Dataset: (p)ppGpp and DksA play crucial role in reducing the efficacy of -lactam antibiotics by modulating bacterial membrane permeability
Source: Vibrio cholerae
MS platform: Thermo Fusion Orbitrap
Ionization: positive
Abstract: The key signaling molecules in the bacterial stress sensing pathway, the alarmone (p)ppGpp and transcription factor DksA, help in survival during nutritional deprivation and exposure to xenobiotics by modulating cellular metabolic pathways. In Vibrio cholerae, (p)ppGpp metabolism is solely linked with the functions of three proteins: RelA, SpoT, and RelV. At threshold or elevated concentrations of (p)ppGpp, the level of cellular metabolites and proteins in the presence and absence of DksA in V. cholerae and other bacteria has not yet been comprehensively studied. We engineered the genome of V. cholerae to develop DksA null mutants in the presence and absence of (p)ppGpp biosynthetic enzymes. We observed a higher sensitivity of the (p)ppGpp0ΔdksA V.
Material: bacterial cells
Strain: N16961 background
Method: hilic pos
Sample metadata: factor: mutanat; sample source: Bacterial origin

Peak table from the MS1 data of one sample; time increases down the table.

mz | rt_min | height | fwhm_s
167.068 | 3.94 | 1.0e4 | 27
637.603 | 3.94 | 8.6e3 | 25
759.223 | 3.94 | 6.9e3 | 117
559.675 | 3.94 | 6.4e3 | 23
639.600 | 3.94 | 4.9e3 | 21
711.535 | 3.94 | 4.8e3 | 19
422.855 | 3.94 | 4.7e3 | 23
156.052 | 3.97 | 1.0e4 | 32
259.165 | 3.97 | 9.8e3 | 20
193.023 | 3.97 | 5.3e3 | 25
239.106 | 4.00 | 5.6e4 | 27
123.079 | 4.00 | 3.4e4 | 244
277.062 | 4.00 | 2.4e4 | 32
252.181 | 4.00 | 7.1e3 | 179
90.055 | 4.00 | 4.7e3 | 9
353.222 | 4.03 | 2.6e4 | 175
452.322 | 4.03 | 7.4e3 | 200
550.629 | 4.03 | 5.3e3 | 78
221.138 | 4.03 | 4.8e3 | 53
681.484 | 4.06 | 1.4e4 | 133
315.018 | 4.06 | 1.1e4 | 25
758.222 | 4.06 | 1.1e4 | 64
306.060 | 4.06 | 9.0e3 | 32
234.178 | 4.09 | 3.0e4 | 296
297.058 | 4.09 | 2.3e4 | 122
121.040 | 4.09 | 1.6e4 | 7
701.410 | 4.09 | 9.5e3 | 58
368.242 | 4.09 | 7.4e3 | 175
140.047 | 4.09 | 7.2e3 | 7
254.930 | 4.09 | 5.9e3 | 27
308.832 | 4.12 | 2.9e4 | 21
252.904 | 4.12 | 2.5e4 | 18
366.790 | 4.12 | 2.2e4 | 16
157.122 | 4.12 | 1.9e4 | 352
292.858 | 4.12 | 1.7e4 | 27
485.258 | 4.12 | 1.4e4 | 158
462.817 | 4.12 | 1.3e4 | 16
505.184 | 4.12 | 1.3e4 | 34
588.588 | 4.12 | 9.5e3 | 30
384.762 | 4.12 | 8.8e3 | 27
350.816 | 4.12 | 8.7e3 | 27
458.694 | 4.12 | 8.5e3 | 21
442.720 | 4.12 | 8.5e3 | 21
556.275 | 4.12 | 8.1e3 | 106
273.803 | 4.12 | 7.8e3 | 50
451.173 | 4.12 | 7.8e3 | 48
162.998 | 4.12 | 7.7e3 | 12
530.629 | 4.12 | 7.4e3 | 25
558.731 | 4.12 | 7.3e3 | 11
538.747 | 4.12 | 7.1e3 | 14
295.897 | 4.12 | 6.5e3 | 14
634.661 | 4.12 | 5.9e3 | 7
407.786 | 4.12 | 5.9e3 | 14
316.176 | 4.12 | 5.3e3 | 14
200.184 | 4.12 | 5.0e3 | 25
467.168 | 4.12 | 4.9e3 | 58
299.054 | 4.12 | 4.9e3 | 16
516.652 | 4.12 | 4.8e3 | 21
173.092 | 4.12 | 4.6e3 | 16
232.902 | 4.15 | 6.6e4 | 21
306.834 | 4.15 | 5.2e4 | 20
268.878 | 4.15 | 5.0e4 | 20
178.972 | 4.15 | 4.8e4 | 14
290.860 | 4.15 | 3.9e4 | 21
350.928 | 4.15 | 2.7e4 | 14
382.764 | 4.15 | 2.5e4 | 23
388.884 | 4.15 | 2.3e4 | 14
334.954 | 4.15 | 2.2e4 | 12
234.900 | 4.15 | 1.8e4 | 21
663.454 | 4.15 | 1.6e4 | 166
372.910 | 4.15 | 1.4e4 | 14
456.697 | 4.15 | 1.3e4 | 27
274.886 | 4.15 | 1.3e4 | 25
198.007 | 4.15 | 1.2e4 | 16
818.359 | 4.15 | 1.1e4 | 108
484.799 | 4.15 | 1.1e4 | 9
610.184 | 4.15 | 1.1e4 | 200
326.837 | 4.15 | 1.1e4 | 16
464.814 | 4.15 | 1.1e4 | 11
534.291 | 4.15 | 1.0e4 | 163
328.834 | 4.15 | 9.5e3 | 25
410.866 | 4.15 | 9.3e3 | 16
590.585 | 4.15 | 9.2e3 | 34
348.819 | 4.15 | 9.0e3 | 28
502.244 | 4.15 | 8.7e3 | 96
839.289 | 4.15 | 8.5e3 | 39
312.963 | 4.15 | 8.5e3 | 12
317.879 | 4.15 | 8.5e3 | 16
446.843 | 4.15 | 8.3e3 | 16
218.926 | 4.15 | 7.7e3 | 12
500.773 | 4.15 | 7.5e3 | 12
409.272 | 4.15 | 7.3e3 | 138
352.926 | 4.15 | 7.1e3 | 11
390.882 | 4.15 | 7.1e3 | 9
553.369 | 4.15 | 6.9e3 | 121
310.830 | 4.15 | 6.8e3 | 12
536.749 | 4.15 | 6.8e3 | 18
486.796 | 4.15 | 6.7e3 | 12
604.562 | 4.15 | 6.4e3 | 19
422.751 | 4.15 | 6.1e3 | 19
